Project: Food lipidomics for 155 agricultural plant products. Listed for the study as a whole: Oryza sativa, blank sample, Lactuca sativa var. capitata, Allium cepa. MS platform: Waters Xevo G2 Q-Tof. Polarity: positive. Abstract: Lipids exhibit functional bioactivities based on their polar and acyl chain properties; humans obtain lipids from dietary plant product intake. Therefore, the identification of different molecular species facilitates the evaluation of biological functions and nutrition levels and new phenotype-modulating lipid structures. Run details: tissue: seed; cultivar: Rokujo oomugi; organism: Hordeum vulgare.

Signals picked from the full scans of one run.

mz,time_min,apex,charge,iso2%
608.513,5.13,6.6e2,-,-
227.206,5.13,6.3e2,-,-
969.785,5.14,1.7e3,1,-
229.144,5.14,9.9e2,-,-
902.713,5.14,9.2e2,-,-
922.743,5.14,6.8e2,-,-
1074.797,5.14,6.1e2,-,-
1064.804,5.14,6.1e2,-,-
936.741,5.14,5.8e2,-,-
461.435,5.15,1.2e3,-,-
786.591,5.15,1.0e3,-,-
840.655,5.15,7.7e2,-,-
783.558,5.15,7.5e2,-,-
849.700,5.17,9.6e2,-,-
213.114,5.17,9.3e2,-,-
894.716,5.17,7.3e2,1,-
944.763,5.18,1.5e3,-,-
399.344,5.18,9.6e2,-,-
903.754,5.18,8.7e2,-,-
951.714,5.18,8.6e2,-,-
141.093,5.18,8.1e2,-,-
1068.814,5.18,8.0e2,-,-
943.757,5.18,7.5e2,-,-
893.729,5.18,1.5e3,1,34
420.316,5.18,1.3e3,-,-
925.731,5.18,1.1e3,-,-
786.657,5.18,9.9e2,-,-
139.050,5.18,8.9e2,-,-
956.784,5.18,8.1e2,-,-
245.145,5.18,7.1e2,-,-
285.172,5.18,6.3e2,-,-
444.410,5.20,8.5e2,-,-
255.162,5.20,6.8e2,-,-
787.605,5.20,6.6e2,-,-
114.097,5.20,6.5e2,-,-
935.738,5.20,6.2e2,-,-
187.101,5.20,5.9e2,-,-
844.612,5.22,1.2e3,-,-
288.182,5.22,7.3e2,-,-
727.631,5.22,6.7e2,-,-
